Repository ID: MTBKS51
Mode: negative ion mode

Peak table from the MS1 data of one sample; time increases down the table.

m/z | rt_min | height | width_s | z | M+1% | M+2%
449.116 | 2.49 | 6.1e0 | 4 | - | - | -
367.064 | 2.50 | 3.0e0 | 4 | - | - | -
183.018 | 2.51 | 1.8e1 | 7 | - | - | -
116.928 | 2.52 | 3.5e1 | 31 | - | - | -
263.873 | 2.52 | 6.1e0 | 4 | - | - | -
100.933 | 2.53 | 4.1e0 | 6 | - | - | -
132.869 | 2.53 | 4.1e0 | 4 | - | - | -
611.137 | 2.54 | 2.4e1 | 13 | - | - | -
161.046 | 2.54 | 1.2e1 | 6 | - | - | -
156.897 | 2.54 | 6.1e0 | 5 | - | - | -
480.039 | 2.57 | 3.3e1 | 3 | - | - | -
134.994 | 2.57 | 7.1e0 | 3 | - | - | -
147.043 | 2.58 | 4.1e1 | 3 | - | - | -
159.896 | 2.58 | 5.1e0 | 3 | - | - | -
495.045 | 2.59 | 1.9e1 | 3 | - | - | -
114.053 | 2.60 | 1.3e1 | 3 | - | - | -
388.012 | 2.61 | 1.0e1 | 3 | - | - | -
173.870 | 2.61 | 7.7e0 | 5 | - | - | -
146.941 | 2.62 | 1.1e1 | 6 | - | - | -
183.013 | 2.63 | 1.8e1 | 4 | - | - | -
160.887 | 2.63 | 3.0e0 | 4 | - | - | -
156.067 | 2.65 | 1.9e1 | 5 | - | - | -
114.057 | 2.66 | 3.0e1 | 4 | - | - | -
403.048 | 2.66 | 2.7e1 | 3 | - | - | -
432.008 | 2.66 | 9.1e0 | 4 | - | - | -
565.008 | 2.66 | 6.7e0 | 4 | - | - | -
497.959 | 2.66 | 5.1e0 | 4 | - | - | -
655.111 | 2.66 | 2.3e1 | 3 | - | - | -
439.933 | 2.66 | 1.7e1 | 3 | - | - | -
152.013 | 2.67 | 3.1e1 | 4 | - | - | -
176.072 | 2.67 | 1.7e1 | 4 | - | - | -
108.022 | 2.67 | 1.3e1 | 3 | - | - | -
101.020 | 2.67 | 9.1e0 | 4 | - | - | -
113.024 | 2.68 | 9.1e0 | 4 | - | - | -
112.987 | 2.68 | 3.0e0 | 3 | - | - | -
103.920 | 2.69 | 1.2e1 | 8 | - | - | -
833.287 | 2.70 | 3.0e1 | 3 | - | - | -
138.017 | 2.71 | 3.5e0 | 2 | - | - | -
380.154 | 2.74 | 4.2e1 | 3 | - | - | -
483.007 | 2.75 | 2.0e1 | 2 | - | - | -
145.931 | 2.75 | 1.1e1 | 2 | - | - | -
206.966 | 2.75 | 5.1e0 | 3 | - | - | -
296.007 | 2.76 | 6.8e0 | 4 | - | - | -
501.159 | 2.77 | 7.1e0 | 4 | - | - | -
102.950 | 2.77 | 2.1e1 | 22 | - | - | -
115.922 | 2.78 | 6.1e0 | 12 | - | - | -
611.151 | 2.79 | 2.0e1 | 3 | - | - | -
103.916 | 2.79 | 8.1e0 | 7 | - | - | -
161.039 | 2.80 | 6.1e0 | 4 | - | - | -
436.032 | 2.82 | 1.9e1 | 2 | - | - | -
393.970 | 2.83 | 1.5e1 | 2 | - | - | -
206.977 | 2.86 | 8.8e0 | 5 | - | - | -
152.895 | 2.87 | 1.3e1 | 3 | - | - | -
196.890 | 2.88 | 3.9e0 | 4 | - | - | -
116.927 | 2.89 | 3.1e1 | 14 | - | - | -
146.937 | 2.89 | 1.0e1 | 8 | - | - | -
611.164 | 2.91 | 6.1e0 | 4 | - | - | -
385.114 | 2.92 | 2.8e1 | 3 | - | - | -
183.017 | 2.92 | 1.5e1 | 6 | - | - | -
145.929 | 2.92 | 6.0e0 | 4 | - | - | -
160.892 | 2.92 | 5.1e0 | 8 | - | - | -
533.152 | 2.93 | 2.6e1 | 3 | - | - | -
500.034 | 2.93 | 1.2e1 | 2 | - | - | -
436.049 | 2.95 | 1.3e1 | 5 | - | - | -
100.931 | 2.95 | 6.1e0 | 7 | - | - | -
1459.488 | 2.95 | 4.1e0 | 3 | - | - | -
183.012 | 2.97 | 1.9e1 | 3 | - | - | -
178.979 | 2.97 | 7.1e0 | 4 | - | - | -
173.864 | 2.97 | 6.9e0 | 6 | - | - | -
206.973 | 2.98 | 1.3e1 | 3 | - | - | -
118.996 | 2.99 | 5.1e0 | 6 | - | - | -
117.931 | 3.00 | 1.0e1 | 5 | - | - | -
1153.400 | 3.01 | 2.4e1 | 4 | - | - | -
833.273 | 3.01 | 7.1e0 | 4 | - | - | -
174.871 | 3.01 | 6.1e0 | 6 | - | - | -
573.019 | 3.01 | 3.0e0 | 3 | - | - | -
146.943 | 3.02 | 1.0e1 | 4 | - | - | -
152.902 | 3.02 | 6.1e0 | 7 | - | - | -
517.147 | 3.03 | 1.9e1 | 4 | - | - | -
323.091 | 3.03 | 1.8e1 | 3 | - | - | -
611.149 | 3.03 | 1.3e1 | 5 | - | - | -
206.979 | 3.04 | 9.9e0 | 5 | - | - | -
102.947 | 3.05 | 2.2e1 | 10 | - | - | -
178.975 | 3.06 | 7.1e0 | 5 | - | - | -
445.147 | 3.06 | 3.0e0 | 4 | - | - | -
218.862 | 3.07 | 9.1e0 | 4 | - | - | -
160.891 | 3.07 | 5.1e0 | 4 | - | - | -
306.077 | 3.08 | 2.8e1 | 8 | - | - | -
116.929 | 3.10 | 3.1e1 | 8 | - | - | -
390.134 | 3.12 | 2.4e1 | 3 | - | - | -
811.188 | 3.12 | 1.7e1 | 4 | - | - | -
542.946 | 3.12 | 4.1e0 | 5 | - | - | -
152.896 | 3.13 | 3.9e1 | 4 | - | - | -
462.021 | 3.13 | 3.7e1 | 3 | - | - | -
372.045 | 3.13 | 3.4e1 | 3 | - | - | -
514.974 | 3.13 | 3.3e1 | 3 | - | - | -
910.006 | 3.13 | 3.3e1 | 3 | - | - | -
901.004 | 3.13 | 2.3e1 | 2 | - | - | -
421.770 | 3.13 | 2.1e1 | 4 | - | - | -
307.081 | 3.13 | 5.1e0 | 5 | - | - | -
419.642 | 3.14 | 3.7e1 | 4 | - | - | -
116.925 | 3.14 | 3.2e1 | 6 | - | - | -
345.918 | 3.14 | 2.8e1 | 3 | - | - | -
115.920 | 3.14 | 1.4e1 | 3 | - | - | -
517.944 | 3.14 | 1.3e1 | 3 | - | - | -
477.978 | 3.15 | 1.9e1 | 4 | - | - | -
183.015 | 3.17 | 1.5e1 | 8 | - | - | -
101.022 | 3.17 | 1.0e1 | 4 | - | - | -
158.940 | 3.18 | 4.1e0 | 5 | - | - | -
158.892 | 3.19 | 4.1e0 | 6 | - | - | -
299.107 | 3.20 | 1.4e1 | 3 | - | - | -
152.009 | 3.21 | 1.9e1 | 3 | - | - | -
102.944 | 3.21 | 1.7e1 | 4 | - | - | -
101.945 | 3.21 | 5.8e0 | 4 | - | - | -
484.145 | 3.22 | 2.8e1 | 3 | - | - | -
495.966 | 3.22 | 4.1e0 | 4 | - | - | -
161.083 | 3.23 | 3.4e1 | 3 | - | - | -
135.044 | 3.24 | 3.0e1 | 3 | - | - | -
306.071 | 3.26 | 7.1e0 | 6 | - | - | -
569.169 | 3.26 | 4.5e0 | 5 | - | - | -
183.015 | 3.26 | 1.5e1 | 4 | - | - | -
134.992 | 3.26 | 1.2e1 | 4 | - | - | -
102.949 | 3.27 | 2.2e1 | 12 | - | - | -
267.085 | 3.28 | 4.1e1 | 3 | - | - | -
482.050 | 3.28 | 1.1e1 | 4 | - | - | -
483.058 | 3.28 | 8.1e0 | 3 | - | - | -
114.938 | 3.28 | 4.1e0 | 6 | - | - | -
146.939 | 3.29 | 8.1e0 | 4 | - | - | -
399.091 | 3.29 | 7.0e0 | 5 | - | - | -
162.983 | 3.30 | 1.5e1 | 4 | - | - | -
178.977 | 3.31 | 8.1e0 | 8 | - | - | -
101.940 | 3.31 | 5.2e0 | 3 | - | - | -
162.897 | 3.32 | 9.1e0 | 6 | - | - | -
146.934 | 3.33 | 8.1e0 | 5 | - | - | -
190.928 | 3.33 | 6.1e0 | 3 | - | - | -
263.864 | 3.33 | 5.1e0 | 4 | - | - | -
380.046 | 3.36 | 2.9e1 | 2 | - | - | -
226.877 | 3.39 | 2.5e1 | 4 | - | - | -
183.012 | 3.39 | 1.5e1 | 6 | - | - | -
862.207 | 3.40 | 4.2e1 | 3 | - | - | -
529.012 | 3.40 | 4.0e1 | 4 | - | - | -
152.896 | 3.40 | 3.0e1 | 6 | - | - | -
489.021 | 3.40 | 2.6e1 | 5 | - | - | -
274.988 | 3.41 | 3.9e1 | 3 | - | - | -
345.907 | 3.41 | 3.0e1 | 4 | - | - | -
935.063 | 3.41 | 2.7e1 | 4 | - | - | -
997.075 | 3.41 | 1.9e1 | 3 | - | - | -
797.126 | 3.41 | 1.9e1 | 2 | - | - | -
250.837 | 3.41 | 7.1e0 | 3 | - | - | -
241.002 | 3.42 | 3.1e1 | 3 | - | - | -
703.072 | 3.42 | 2.9e1 | 3 | - | - | -
921.078 | 3.42 | 2.7e1 | 4 | - | - | -
517.024 | 3.42 | 2.5e1 | 4 | - | - | -
422.028 | 3.42 | 1.0e1 | 5 | - | - | -
517.015 | 3.43 | 2.6e1 | 3 | - | - | -
652.084 | 3.43 | 2.1e1 | 4 | - | - | -
138.027 | 3.43 | 1.5e1 | 3 | - | - | -
502.964 | 3.44 | 2.3e1 | 5 | - | - | -
115.918 | 3.44 | 1.3e1 | 3 | - | - | -
117.929 | 3.45 | 8.9e0 | 8 | - | - | -
436.037 | 3.47 | 1.9e1 | 3 | - | - | -
551.178 | 3.48 | 3.7e1 | 4 | - | - | -
277.068 | 3.50 | 1.6e1 | 3 | - | - | -
115.920 | 3.50 | 6.1e0 | 5 | - | - | -
103.920 | 3.51 | 1.4e1 | 10 | - | - | -
102.948 | 3.52 | 2.0e1 | 8 | - | - | -
134.991 | 3.52 | 9.5e0 | 5 | - | - | -
100.934 | 3.52 | 7.1e0 | 4 | - | - | -
436.044 | 3.53 | 1.6e1 | 6 | - | - | -
1216.906 | 3.53 | 1.5e1 | 5 | - | - | -
173.874 | 3.53 | 6.1e0 | 8 | - | - | -
144.040 | 3.54 | 1.0e1 | 2 | - | - | -
829.265 | 3.57 | 1.1e1 | 3 | - | - | -
183.016 | 3.58 | 1.8e1 | 6 | - | - | -
162.986 | 3.58 | 1.1e1 | 5 | - | - | -
137.011 | 3.59 | 4.0e1 | 4 | - | - | -
452.055 | 3.59 | 1.5e1 | 5 | - | - | -
1063.357 | 3.59 | 5.1e0 | 6 | - | - | -
766.139 | 3.59 | 3.0e0 | 4 | - | - | -
102.951 | 3.59 | 2.4e1 | 11 | - | - | -
451.052 | 3.59 | 2.2e1 | 5 | - | - | -
206.969 | 3.59 | 1.0e1 | 4 | - | - | -
445.033 | 3.61 | 7.0e0 | 5 | - | - | -
178.981 | 3.61 | 6.1e0 | 4 | - | - | -
105.932 | 3.61 | 3.0e0 | 11 | - | - | -
229.018 | 3.62 | 6.1e0 | 5 | - | - | -
146.943 | 3.63 | 9.1e0 | 4 | - | - | -
1377.965 | 3.63 | 6.1e0 | 4 | - | - | -
448.062 | 3.64 | 3.2e1 | 5 | - | - | -
315.031 | 3.64 | 2.3e1 | 3 | - | - | -
206.976 | 3.64 | 1.5e1 | 8 | - | - | -
137.007 | 3.65 | 3.8e1 | 8 | - | - | -
785.149 | 3.65 | 1.4e1 | 4 | - | - | -
162.987 | 3.65 | 9.8e0 | 5 | - | - | -
828.326 | 3.66 | 3.0e0 | 5 | - | - | -
103.920 | 3.67 | 1.4e1 | 5 | - | - | -
541.031 | 3.67 | 5.1e0 | 5 | - | - | -
581.178 | 3.68 | 3.0e1 | 2 | - | - | -
784.150 | 3.68 | 2.6e1 | 10 | - | - | -
936.984 | 3.69 | 2.4e0 | 3 | - | - | -
684.254 | 3.70 | 8.1e0 | 4 | - | - | -
178.978 | 3.70 | 7.7e0 | 6 | - | - | -
593.216 | 3.70 | 3.0e0 | 3 | - | - | -
102.947 | 3.70 | 1.6e1 | 6 | - | - | -
449.029 | 3.70 | 9.1e0 | 4 | - | - | -
146.055 | 3.70 | 4.1e0 | 4 | - | - | -
172.097 | 3.72 | 2.2e1 | 3 | - | - | -
351.117 | 3.73 | 3.1e1 | 3 | - | - | -
385.109 | 3.74 | 4.2e1 | 3 | - | - | -
501.121 | 3.74 | 2.8e1 | 2 | - | - | -
385.115 | 3.75 | 4.2e1 | 3 | - | - | -
763.165 | 3.75 | 1.9e1 | 4 | - | - | -
795.149 | 3.75 | 1.6e1 | 3 | - | - | -
828.089 | 3.75 | 2.1e1 | 3 | - | - | -
834.131 | 3.75 | 2.0e1 | 4 | - | - | -
827.133 | 3.75 | 1.5e1 | 3 | - | - | -
174.879 | 3.76 | 1.1e1 | 5 | - | - | -
160.895 | 3.78 | 5.1e0 | 4 | - | - | -
146.939 | 3.80 | 1.2e1 | 3 | - | - | -
520.977 | 3.81 | 3.2e1 | 3 | - | - | -
306.077 | 3.81 | 9.1e0 | 4 | - | - | -
876.145 | 3.83 | 2.4e1 | 3 | - | - | -
896.101 | 3.83 | 2.3e1 | 5 | - | - | -
396.177 | 3.83 | 1.7e1 | 3 | - | - | -
838.111 | 3.83 | 1.2e1 | 3 | - | - | -
117.926 | 3.83 | 9.1e0 | 3 | - | - | -
439.032 | 3.84 | 2.8e1 | 4 | - | - | -
630.055 | 3.84 | 2.8e1 | 3 | - | - | -
515.088 | 3.84 | 1.9e1 | 5 | - | - | -
535.041 | 3.85 | 3.2e1 | 5 | - | - | -
823.138 | 3.85 | 2.7e1 | 4 | - | - | -
161.045 | 3.85 | 9.1e0 | 5 | - | - | -
638.973 | 3.86 | 1.3e1 | 4 | - | - | -
537.030 | 3.86 | 1.7e1 | 4 | - | - | -
149.023 | 3.86 | 1.4e1 | 4 | - | - | -
134.990 | 3.87 | 9.1e0 | 5 | - | - | -
477.192 | 3.88 | 3.7e1 | 3 | - | - | -
568.079 | 3.88 | 9.2e0 | 4 | - | - | -
521.177 | 3.89 | 1.9e1 | 5 | - | - | -
433.205 | 3.89 | 1.7e1 | 3 | - | - | -
377.004 | 3.90 | 2.3e1 | 2 | - | - | -
146.935 | 3.91 | 7.1e0 | 3 | - | - | -
946.192 | 3.92 | 3.2e1 | 3 | - | - | -
852.217 | 3.92 | 1.7e1 | 4 | - | - | -
495.060 | 3.93 | 3.1e1 | 3 | - | - | -
879.172 | 3.93 | 3.0e1 | 4 | - | - | -
477.569 | 3.93 | 1.6e1 | 3 | - | - | -
627.942 | 3.94 | 1.9e1 | 4 | - | - | -
336.990 | 3.94 | 1.1e1 | 4 | - | - | -
502.039 | 3.96 | 1.7e1 | 3 | - | - | -
103.919 | 3.96 | 1.0e1 | 3 | - | - | -
581.184 | 3.97 | 1.5e1 | 3 | - | - | -
183.017 | 3.97 | 1.3e1 | 4 | - | - | -
221.079 | 3.97 | 2.0e1 | 4 | - | - | -
447.059 | 3.98 | 3.0e1 | 7 | - | - | -
607.165 | 3.98 | 1.3e1 | 10 | - | - | -
862.190 | 3.99 | 6.3e0 | 3 | - | - | -
810.138 | 4.00 | 2.4e1 | 4 | - | - | -
510.052 | 4.02 | 2.8e1 | 3 | - | - | -
101.027 | 4.03 | 1.1e1 | 3 | - | - | -
390.130 | 4.03 | 3.9e1 | 3 | - | - | -
113.026 | 4.03 | 1.1e1 | 5 | - | - | -
630.033 | 4.03 | 1.1e1 | 4 | - | - | -
975.349 | 4.04 | 4.0e1 | 3 | - | - | -
149.060 | 4.04 | 5.1e0 | 8 | - | - | -
514.008 | 4.06 | 1.1e1 | 3 | - | - | -
134.985 | 4.06 | 1.0e1 | 6 | - | - | -
381.085 | 4.06 | 6.3e0 | 4 | - | - | -
102.948 | 4.07 | 2.4e1 | 16 | - | - | -
103.918 | 4.07 | 1.4e1 | 9 | - | - | -
146.946 | 4.07 | 9.1e0 | 3 | - | - | -
193.047 | 4.08 | 3.1e1 | 4 | - | - | -
103.922 | 4.10 | 1.3e1 | 4 | - | - | -
784.122 | 4.10 | 1.1e1 | 5 | - | - | -
112.985 | 4.10 | 6.1e0 | 4 | - | - | -
178.978 | 4.11 | 1.4e1 | 5 | - | - | -
162.984 | 4.11 | 1.2e1 | 7 | - | - | -
533.165 | 4.12 | 4.2e1 | 8 | - | - | -
183.013 | 4.13 | 1.5e1 | 7 | - | - | -
114.940 | 4.13 | 5.1e0 | 5 | - | - | -
267.087 | 4.14 | 2.6e1 | 3 | - | - | -
1343.344 | 4.16 | 1.7e1 | 4 | - | - | -
567.133 | 4.17 | 1.4e1 | 3 | - | - | -
103.923 | 4.17 | 1.0e1 | 4 | - | - | -
563.089 | 4.18 | 2.5e1 | 4 | - | - | -
657.174 | 4.18 | 1.3e1 | 3 | - | - | -
146.934 | 4.19 | 1.2e1 | 5 | - | - | -
467.978 | 4.19 | 3.1e1 | 5 | - | - | -
134.036 | 4.19 | 2.3e1 | 4 | - | - | -
477.059 | 4.19 | 2.3e1 | 4 | - | - | -
485.969 | 4.19 | 1.7e1 | 5 | - | - | -
423.972 | 4.20 | 2.5e1 | 4 | - | - | -
164.010 | 4.20 | 2.2e1 | 6 | - | - | -
241.035 | 4.20 | 1.7e1 | 3 | - | - | -
195.030 | 4.20 | 9.1e0 | 3 | - | - | -
378.977 | 4.21 | 3.4e1 | 4 | - | - | -
441.984 | 4.21 | 2.4e1 | 3 | - | - | -
194.022 | 4.21 | 2.2e1 | 5 | - | - | -
121.027 | 4.21 | 1.5e1 | 7 | - | - | -
148.015 | 4.21 | 1.1e1 | 3 | - | - | -
394.002 | 4.22 | 1.1e1 | 3 | - | - | -
747.240 | 4.23 | 1.7e1 | 5 | - | - | -
591.261 | 4.24 | 4.2e1 | 4 | - | - | -
115.918 | 4.25 | 1.1e1 | 7 | - | - | -
447.071 | 4.25 | 2.2e1 | 5 | - | - | -
777.251 | 4.25 | 1.3e1 | 2 | - | - | -
745.027 | 4.25 | 8.1e0 | 4 | - | - | -
725.189 | 4.26 | 1.0e1 | 5 | - | - | -
207.026 | 4.27 | 2.9e1 | 4 | - | - | -
518.162 | 4.27 | 2.6e1 | 3 | - | - | -
797.275 | 4.27 | 1.2e1 | 3 | - | - | -
160.041 | 4.28 | 3.7e1 | 3 | - | - | -
101.023 | 4.28 | 2.7e1 | 4 | - | - | -
773.216 | 4.29 | 5.1e0 | 4 | - | - | -
161.044 | 4.30 | 2.8e1 | 5 | - | - | -
602.146 | 4.30 | 2.2e1 | 3 | - | - | -
667.198 | 4.30 | 1.2e1 | 3 | - | - | -
392.042 | 4.30 | 9.1e0 | 5 | - | - | -
267.086 | 4.33 | 2.0e1 | 5 | - | - | -
146.938 | 4.33 | 1.1e1 | 6 | - | - | -
100.932 | 4.33 | 7.8e0 | 11 | - | - | -
178.980 | 4.34 | 1.0e1 | 3 | - | - | -
579.172 | 4.35 | 5.9e0 | 3 | - | - | -
518.172 | 4.36 | 2.5e1 | 6 | - | - | -
777.274 | 4.36 | 1.3e1 | 4 | - | - | -
565.062 | 4.36 | 4.1e0 | 3 | - | - | -
755.228 | 4.37 | 3.9e1 | 4 | - | - | -
591.177 | 4.37 | 3.3e1 | 3 | - | - | -
485.116 | 4.38 | 3.8e1 | 4 | - | - | -
118.990 | 4.38 | 7.1e0 | 7 | - | - | -
361.166 | 4.39 | 3.9e1 | 3 | - | - | -
161.044 | 4.39 | 1.4e1 | 3 | - | - | -
113.021 | 4.39 | 1.2e1 | 2 | - | - | -
102.947 | 4.40 | 2.0e1 | 12 | - | - | -
134.861 | 4.40 | 5.0e0 | 5 | - | - | -
697.205 | 4.41 | 2.9e1 | 2 | 1 | 45 | -
119.037 | 4.41 | 1.4e1 | 3 | - | - | -
183.011 | 4.42 | 1.5e1 | 6 | - | - | -
477.070 | 4.42 | 8.1e0 | 6 | - | - | -
581.184 | 4.43 | 2.6e1 | 4 | - | - | -
777.262 | 4.43 | 1.5e1 | 6 | - | - | -
112.986 | 4.43 | 7.1e0 | 5 | - | - | -
359.145 | 4.44 | 4.2e1 | 3 | - | - | -
741.202 | 4.44 | 1.3e1 | 4 | - | - | -
723.226 | 4.45 | 8.1e0 | 4 | - | - | -
910.261 | 4.45 | 5.1e0 | 4 | - | - | -
621.164 | 4.45 | 4.1e0 | 4 | - | - | -
195.063 | 4.46 | 6.1e0 | 4 | - | - | -
563.139 | 4.47 | 3.5e1 | 3 | - | - | -
162.981 | 4.47 | 1.0e1 | 6 | - | - | -
145.931 | 4.47 | 8.1e0 | 4 | - | - | -
829.320 | 4.47 | 3.1e1 | 3 | - | - | -
635.157 | 4.49 | 3.4e1 | 4 | - | - | -
573.978 | 4.51 | 2.0e1 | 2 | - | - | -
545.063 | 4.51 | 1.9e1 | 5 | - | - | -
784.157 | 4.51 | 8.1e0 | 8 | - | - | -
118.989 | 4.51 | 6.1e0 | 4 | - | - | -
332.006 | 4.52 | 3.3e1 | 3 | - | - | -
532.990 | 4.52 | 3.1e1 | 3 | - | - | -
1010.028 | 4.52 | 2.3e1 | 4 | - | - | -
497.047 | 4.52 | 1.9e1 | 4 | - | - | -
723.924 | 4.52 | 9.7e0 | 3 | - | - | -
511.057 | 4.52 | 3.6e1 | 4 | - | - | -
445.036 | 4.52 | 2.8e1 | 4 | - | - | -
993.088 | 4.52 | 2.5e1 | 2 | - | - | -
154.051 | 4.52 | 2.3e1 | 3 | - | - | -
223.100 | 4.52 | 1.7e1 | 3 | - | - | -
461.031 | 4.52 | 9.1e0 | 3 | - | - | -
100.931 | 4.53 | 9.1e0 | 4 | - | - | -
152.896 | 4.54 | 1.9e1 | 4 | - | - | -
128.936 | 4.54 | 8.1e0 | 3 | - | - | -
501.153 | 4.56 | 3.4e1 | 4 | - | - | -
581.181 | 4.56 | 2.3e1 | 4 | - | - | -
486.111 | 4.57 | 3.9e1 | 3 | - | - | -
183.018 | 4.57 | 1.3e1 | 3 | - | - | -
433.194 | 4.58 | 3.3e1 | 4 | - | - | -
536.067 | 4.58 | 2.3e1 | 3 | - | - | -
611.179 | 4.59 | 1.0e1 | 4 | - | - | -
674.081 | 4.60 | 3.5e1 | 4 | - | - | -
775.990 | 4.60 | 1.4e1 | 4 | - | - | -
112.986 | 4.60 | 7.1e0 | 12 | - | - | -
672.079 | 4.61 | 2.7e1 | 2 | - | - | -
718.074 | 4.61 | 1.8e1 | 4 | - | - | -
723.077 | 4.61 | 1.6e1 | 5 | - | - | -
591.187 | 4.61 | 7.7e0 | 5 | - | - | -
658.073 | 4.62 | 7.1e0 | 4 | - | - | -
669.027 | 4.62 | 7.1e0 | 4 | - | - | -
615.140 | 4.63 | 1.0e1 | 4 | - | - | -
117.930 | 4.63 | 7.1e0 | 4 | - | - | -
975.363 | 4.63 | 3.7e1 | 4 | - | - | -
696.087 | 4.63 | 1.6e1 | 4 | - | - | -
146.939 | 4.63 | 1.4e1 | 2 | - | - | -
103.924 | 4.63 | 1.3e1 | 5 | - | - | -
976.397 | 4.63 | 1.0e1 | 5 | - | - | -
690.234 | 4.63 | 8.1e0 | 5 | - | - | -
907.320 | 4.63 | 6.1e0 | 4 | - | - | -
383.169 | 4.64 | 1.7e1 | 3 | - | - | -
739.201 | 4.64 | 1.1e1 | 5 | - | - | -
637.133 | 4.64 | 1.1e1 | 6 | - | - | -
797.236 | 4.64 | 1.0e1 | 4 | - | - | -
